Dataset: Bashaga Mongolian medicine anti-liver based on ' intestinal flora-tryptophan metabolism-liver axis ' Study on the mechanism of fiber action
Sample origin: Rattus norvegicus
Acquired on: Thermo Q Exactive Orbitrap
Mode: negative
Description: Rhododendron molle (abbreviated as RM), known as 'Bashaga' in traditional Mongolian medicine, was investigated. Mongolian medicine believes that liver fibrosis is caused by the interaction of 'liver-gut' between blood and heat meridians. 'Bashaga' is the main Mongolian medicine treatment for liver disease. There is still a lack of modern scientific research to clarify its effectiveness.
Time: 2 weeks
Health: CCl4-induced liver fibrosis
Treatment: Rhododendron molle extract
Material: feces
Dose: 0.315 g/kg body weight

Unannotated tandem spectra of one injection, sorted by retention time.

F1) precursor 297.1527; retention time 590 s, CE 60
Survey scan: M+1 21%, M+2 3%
79.9558 (38), 119.0488 (60), 183.0114 (100), 206.0699 (8)

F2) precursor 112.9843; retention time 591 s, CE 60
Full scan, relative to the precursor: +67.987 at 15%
63.7549 (2), 76.4702 (2), 82.4440 (3), 95.9136 (2), 97.9299 (100)

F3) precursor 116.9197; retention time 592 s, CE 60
99.9243 (100), 100.9244 (14)

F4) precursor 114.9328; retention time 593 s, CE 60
97.9299 (8), 99.9244 (100)

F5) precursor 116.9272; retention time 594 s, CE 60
99.9244 (100), 100.9245 (15), 116.9272 (11)

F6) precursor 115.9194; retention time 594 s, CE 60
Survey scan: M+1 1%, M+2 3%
99.9243 (100), 100.9244 (5), 115.9193 (14)

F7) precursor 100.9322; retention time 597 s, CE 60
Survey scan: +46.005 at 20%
99.9243 (100), 100.9245 (9), 100.9321 (7), 100.9595 (2)

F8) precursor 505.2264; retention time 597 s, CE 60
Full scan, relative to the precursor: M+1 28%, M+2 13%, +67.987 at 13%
54.0117 (11), 60.9127 (12), 99.9244 (100), 115.9193 (14), 116.9272 (89), 166.9280 (14)

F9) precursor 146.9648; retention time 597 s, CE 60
61.9869 (100)

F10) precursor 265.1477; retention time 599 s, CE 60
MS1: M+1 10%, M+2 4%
61.9867 (3), 79.9558 (19), 95.9507 (5), 96.9586 (100)

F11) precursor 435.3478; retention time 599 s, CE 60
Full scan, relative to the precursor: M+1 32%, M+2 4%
61.9870 (52), 63.0219 (41), 81.0331 (100), 135.1015 (46), 147.1730 (49)

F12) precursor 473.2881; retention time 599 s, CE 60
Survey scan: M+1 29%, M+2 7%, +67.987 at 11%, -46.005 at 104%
50.9366 (19), 122.0359 (100), 134.1080 (23), 135.0441 (36), 287.7795 (24), 347.6554 (23), 422.7960 (24)

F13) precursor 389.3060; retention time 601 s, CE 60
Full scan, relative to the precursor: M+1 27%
50.7950 (19), 55.0490 (17), 63.0981 (18), 70.7121 (20), 72.6568 (20), 81.1695 (20), 92.3407 (100), 95.5263 (20), 104.6295 (19), 125.3724 (21), 162.4838 (21), 311.9238 (30)

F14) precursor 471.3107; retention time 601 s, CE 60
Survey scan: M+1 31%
73.9894 (60), 99.9243 (100), 206.2197 (48), 462.9881 (52)

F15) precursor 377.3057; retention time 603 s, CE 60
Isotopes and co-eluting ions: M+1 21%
54.0029 (44), 81.0330 (100), 101.9462 (48), 129.9706 (45), 155.1120 (60), 257.9864 (60), 377.3062 (86)

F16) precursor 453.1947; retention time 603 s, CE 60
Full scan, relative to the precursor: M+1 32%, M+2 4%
71.0126 (4), 99.9243 (100), 100.9247 (4), 100.9321 (16), 115.9194 (70), 116.9269 (50), 282.1580 (4)

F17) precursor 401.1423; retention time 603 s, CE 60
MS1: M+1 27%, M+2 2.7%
61.9868 (9), 92.9849 (6), 99.9243 (100), 116.9270 (40), 122.0655 (6), 162.0888 (6), 172.8459 (8), 201.9511 (7), 386.1163 (7)

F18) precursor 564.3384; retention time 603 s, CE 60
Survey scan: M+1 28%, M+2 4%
61.9869 (100), 377.1796 (2)

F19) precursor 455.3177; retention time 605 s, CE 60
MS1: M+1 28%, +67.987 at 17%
52.9244 (72), 79.9381 (76), 191.2169 (95), 193.0723 (89), 196.0623 (81), 252.7551 (84), 268.0981 (89), 283.9712 (100)

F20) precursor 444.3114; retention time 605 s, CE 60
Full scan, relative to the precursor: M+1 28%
50.2964 (62), 56.4489 (72), 82.8639 (73), 87.7692 (85), 95.3541 (81), 116.2245 (88), 119.3323 (100), 135.4299 (82), 393.9896 (84), 427.0877 (90)

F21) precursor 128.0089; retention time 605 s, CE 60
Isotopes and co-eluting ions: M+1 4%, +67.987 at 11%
59.6779 (17), 67.9810 (16), 70.2766 (19), 70.9851 (19), 75.5377 (19), 85.7509 (18), 92.3400 (100), 92.3460 (63), 105.0662 (22), 111.7962 (20)

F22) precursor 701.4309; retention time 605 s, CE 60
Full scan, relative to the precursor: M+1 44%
76.9986 (74), 104.1339 (77), 205.0615 (81), 428.4561 (99), 465.8914 (100), 613.5955 (93)

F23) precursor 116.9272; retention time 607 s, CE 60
99.9243 (100), 100.9244 (14), 116.9270 (12)

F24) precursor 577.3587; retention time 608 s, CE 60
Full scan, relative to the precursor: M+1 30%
59.9350 (71), 99.9247 (88), 132.0446 (81), 262.9569 (100), 342.0676 (88)

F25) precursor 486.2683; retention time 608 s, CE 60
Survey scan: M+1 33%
88.0388 (100), 153.1595 (76), 190.1040 (62), 193.8297 (55), 426.3219 (70), 459.0056 (69)

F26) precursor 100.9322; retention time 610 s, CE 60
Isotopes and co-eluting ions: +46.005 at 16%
99.9243 (100), 100.9245 (9), 100.9321 (5), 100.9592 (2)

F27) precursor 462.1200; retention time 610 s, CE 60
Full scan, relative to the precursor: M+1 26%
59.0510 (8), 61.9868 (22), 69.0331 (10), 99.9243 (100), 115.9192 (18), 116.9270 (88), 137.9202 (8), 340.2639 (9), 397.3362 (9)

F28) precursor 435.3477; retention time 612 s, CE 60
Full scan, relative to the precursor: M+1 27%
71.2062 (41), 76.1372 (45), 82.8247 (45), 92.3393 (66), 92.3446 (100), 101.0931 (41), 101.1481 (49), 142.9699 (43), 279.4175 (54)

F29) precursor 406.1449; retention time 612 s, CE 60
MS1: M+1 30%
50.7281 (8), 51.2401 (6), 64.6417 (7), 71.6782 (8), 77.2940 (8), 82.4520 (7), 92.3439 (13), 99.9243 (100), 101.5195 (7), 121.0804 (8), 137.2219 (7), 308.0854 (9)

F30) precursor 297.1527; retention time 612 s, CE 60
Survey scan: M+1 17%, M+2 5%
79.9559 (34), 119.0488 (70), 135.8668 (2), 183.0111 (100), 184.0146 (7)

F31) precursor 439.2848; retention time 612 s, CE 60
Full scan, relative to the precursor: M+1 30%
65.0096 (23), 78.9577 (27), 99.9244 (43), 115.9190 (35), 121.0643 (55), 149.0598 (100)

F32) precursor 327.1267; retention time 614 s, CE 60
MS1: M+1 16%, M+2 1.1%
61.9868 (3), 88.0588 (2), 99.9243 (93), 100.9240 (4), 115.9195 (18), 116.9271 (100), 117.9269 (5), 177.2080 (3), 191.8877 (3), 200.0809 (3), 265.0085 (3), 301.2713 (3)

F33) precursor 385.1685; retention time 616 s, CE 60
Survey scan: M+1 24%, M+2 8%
56.9548 (4), 63.8962 (4), 75.9161 (5), 80.8768 (4), 99.9243 (100), 100.9247 (5), 100.9319 (6), 115.9195 (18), 116.9270 (98), 126.0337 (6), 338.8321 (5)

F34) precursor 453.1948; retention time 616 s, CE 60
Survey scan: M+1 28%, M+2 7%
61.9870 (5), 99.9243 (52), 100.9323 (24), 113.0033 (5), 115.9194 (100), 116.9269 (7), 292.7054 (5), 354.1404 (6)

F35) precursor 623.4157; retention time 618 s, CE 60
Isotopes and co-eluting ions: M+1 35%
59.0123 (100), 61.9867 (68), 69.8904 (69), 163.0750 (96), 184.9975 (75)

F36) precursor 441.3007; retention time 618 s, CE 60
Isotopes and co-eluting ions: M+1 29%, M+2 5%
71.9276 (6), 99.9245 (7), 121.0644 (37), 136.0520 (17), 147.9646 (7), 148.8983 (7), 149.0596 (100), 194.0840 (8), 351.7017 (8), 357.2112 (7)

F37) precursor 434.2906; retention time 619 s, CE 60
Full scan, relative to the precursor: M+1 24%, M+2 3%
61.9869 (3), 91.0171 (5), 107.0360 (28), 108.0441 (100), 150.9068 (3), 189.1260 (3)

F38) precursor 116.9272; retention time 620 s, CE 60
99.9243 (100), 100.9244 (14), 116.9271 (12)

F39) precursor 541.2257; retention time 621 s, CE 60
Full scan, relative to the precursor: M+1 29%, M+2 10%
99.9244 (100), 100.9246 (6), 100.9318 (4), 115.9193 (18), 116.9270 (17), 136.8799 (3)

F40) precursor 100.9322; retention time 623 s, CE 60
99.9243 (100), 100.9245 (9), 100.9321 (7), 100.9595 (1)

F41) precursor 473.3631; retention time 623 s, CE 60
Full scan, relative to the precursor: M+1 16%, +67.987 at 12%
64.8964 (74), 99.9256 (84), 163.8121 (86), 252.1307 (100), 430.9154 (87)

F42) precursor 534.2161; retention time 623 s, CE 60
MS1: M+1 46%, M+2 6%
51.9884 (10), 59.9138 (10), 79.9637 (11), 96.9586 (18), 99.9242 (100), 101.0477 (13), 116.9271 (71), 187.2018 (13), 367.9063 (13), 407.3141 (13)

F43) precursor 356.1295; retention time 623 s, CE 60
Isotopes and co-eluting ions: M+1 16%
61.9868 (21), 73.0707 (4), 99.9243 (100), 100.9243 (6), 146.0925 (6)

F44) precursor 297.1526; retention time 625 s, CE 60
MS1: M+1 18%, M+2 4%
79.9560 (29), 105.1379 (3), 119.0488 (71), 123.0495 (3), 135.0351 (3), 143.8248 (3), 174.0773 (3), 183.0112 (100), 184.0141 (6)

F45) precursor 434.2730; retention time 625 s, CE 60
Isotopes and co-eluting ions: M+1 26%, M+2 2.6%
59.0034 (5), 91.0171 (7), 103.9632 (6), 107.0361 (39), 108.0441 (100), 154.1149 (6), 172.0011 (5), 222.7507 (7), 278.0025 (5), 332.2596 (6)

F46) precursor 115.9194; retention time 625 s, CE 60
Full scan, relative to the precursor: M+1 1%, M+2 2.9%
99.9243 (100), 100.9244 (5), 115.9193 (15)

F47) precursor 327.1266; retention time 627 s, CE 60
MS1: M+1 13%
99.9244 (94), 115.9189 (9), 116.9270 (100), 212.0466 (6)

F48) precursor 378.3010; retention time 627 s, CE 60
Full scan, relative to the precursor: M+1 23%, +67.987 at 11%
53.5364 (72), 54.7703 (59), 57.5583 (78), 59.8835 (76), 79.9558 (83), 88.5119 (81), 92.3404 (96), 99.9246 (85), 101.5060 (70), 116.9275 (100), 255.5520 (64)

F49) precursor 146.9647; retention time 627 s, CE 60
61.9869 (100)

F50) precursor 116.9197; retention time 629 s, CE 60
99.9243 (100), 100.9244 (15)

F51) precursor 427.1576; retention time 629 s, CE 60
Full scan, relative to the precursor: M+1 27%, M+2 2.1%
61.9868 (3), 99.9244 (100), 100.9246 (5), 100.9320 (6), 108.9214 (4), 115.9194 (36), 116.9271 (49), 174.2212 (3), 250.0342 (4), 277.1961 (3), 318.3282 (3), 384.7173 (3)

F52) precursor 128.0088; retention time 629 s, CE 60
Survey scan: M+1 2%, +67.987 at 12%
50.7970 (78), 51.7463 (76), 60.6059 (85), 68.8965 (91), 101.7721 (100), 120.0709 (87), 125.4253 (85)

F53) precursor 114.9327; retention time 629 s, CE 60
97.9298 (7), 99.9243 (100)

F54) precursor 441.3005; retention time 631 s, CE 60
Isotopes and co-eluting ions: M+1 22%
78.9578 (100), 143.0481 (87), 190.9648 (78), 313.2100 (83)

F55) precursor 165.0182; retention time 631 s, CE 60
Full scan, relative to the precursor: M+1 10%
55.0448 (52), 61.9870 (100), 89.9240 (98), 110.1202 (62)

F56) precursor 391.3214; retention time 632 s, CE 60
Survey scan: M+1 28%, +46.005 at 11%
52.1988 (15), 61.7734 (17), 63.2927 (17), 64.4971 (14), 73.7754 (16), 92.3430 (100), 241.4992 (17), 371.5857 (25)

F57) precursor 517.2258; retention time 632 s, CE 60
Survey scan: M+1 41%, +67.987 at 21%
59.0916 (3), 73.0459 (3), 99.9243 (100), 115.9193 (9), 116.9273 (42), 184.1978 (4), 211.9415 (4), 217.1834 (4), 226.1386 (4)

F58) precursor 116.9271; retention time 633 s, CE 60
99.9243 (100), 100.9245 (16), 116.9271 (11)

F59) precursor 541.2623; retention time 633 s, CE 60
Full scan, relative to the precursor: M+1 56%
61.9868 (20), 82.0843 (10), 99.9243 (68), 100.9320 (40), 115.9194 (100), 185.8066 (11), 271.7234 (10), 303.3769 (11), 331.1979 (10), 373.2450 (11), 424.3770 (11), 476.6879 (12)

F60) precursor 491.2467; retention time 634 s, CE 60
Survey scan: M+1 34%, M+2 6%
78.9794 (3), 96.9582 (5), 99.9243 (100), 100.9245 (4), 109.0280 (8), 115.9195 (8), 119.8764 (3), 123.0070 (4), 137.0222 (5), 147.0741 (4), 223.9670 (4), 372.9263 (4), 415.0361 (4), 467.7504 (4)

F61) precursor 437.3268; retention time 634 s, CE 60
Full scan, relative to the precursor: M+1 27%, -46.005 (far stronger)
86.9770 (69), 99.9246 (77), 116.9273 (100), 134.0168 (71), 213.7618 (71), 230.7410 (86), 337.2950 (71), 339.0625 (94), 379.0079 (74)

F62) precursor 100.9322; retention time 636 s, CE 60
99.9243 (100), 100.9245 (9), 100.9321 (8), 100.9595 (1)

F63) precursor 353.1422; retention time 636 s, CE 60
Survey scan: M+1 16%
99.9243 (100), 114.8448 (7), 115.9194 (11), 116.9272 (86), 235.8146 (7), 253.7139 (6)

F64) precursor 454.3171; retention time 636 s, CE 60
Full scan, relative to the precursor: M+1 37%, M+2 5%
51.9657 (15), 61.9867 (100), 80.9588 (16), 99.9242 (21), 116.9270 (17), 124.0196 (18), 310.9792 (18), 383.2900 (19)

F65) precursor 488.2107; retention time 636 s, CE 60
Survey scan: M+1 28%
55.9036 (22), 61.9868 (38), 99.9242 (100), 115.9190 (41), 173.0792 (24), 281.3416 (27), 387.2128 (26)

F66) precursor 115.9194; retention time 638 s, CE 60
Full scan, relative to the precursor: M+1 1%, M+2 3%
99.9243 (100), 100.9244 (5), 115.9193 (15)

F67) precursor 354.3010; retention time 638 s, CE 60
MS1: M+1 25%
51.9415 (7), 99.9242 (100), 100.9243 (17), 116.9271 (57), 117.9272 (34), 130.0863 (43), 171.1208 (8), 348.3555 (10)

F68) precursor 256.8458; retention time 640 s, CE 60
61.0016 (6), 61.9868 (12), 75.0340 (7), 97.9038 (7), 99.9242 (100), 116.9270 (66), 190.1548 (9), 226.9306 (8)

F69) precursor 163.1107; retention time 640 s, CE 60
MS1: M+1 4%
61.9868 (100), 63.9902 (22), 91.0176 (25), 91.1204 (26)

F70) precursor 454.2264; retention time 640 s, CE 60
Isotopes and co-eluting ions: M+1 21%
50.9742 (20), 61.9870 (25), 99.9242 (100), 100.9319 (31), 115.9190 (55), 216.9851 (26), 317.8974 (29), 340.8940 (26), 364.9182 (26)

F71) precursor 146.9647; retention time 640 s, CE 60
61.9869 (100)

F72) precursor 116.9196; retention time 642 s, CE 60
99.9243 (100), 100.9244 (15), 116.9193 (2)

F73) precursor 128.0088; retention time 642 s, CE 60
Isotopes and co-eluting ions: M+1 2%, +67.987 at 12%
77.7962 (21), 85.1321 (21), 92.3416 (100), 119.9597 (20), 128.0085 (25)

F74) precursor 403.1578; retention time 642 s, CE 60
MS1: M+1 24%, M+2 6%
68.0859 (4), 99.9243 (100), 100.9311 (4), 115.9195 (10), 116.9272 (30)
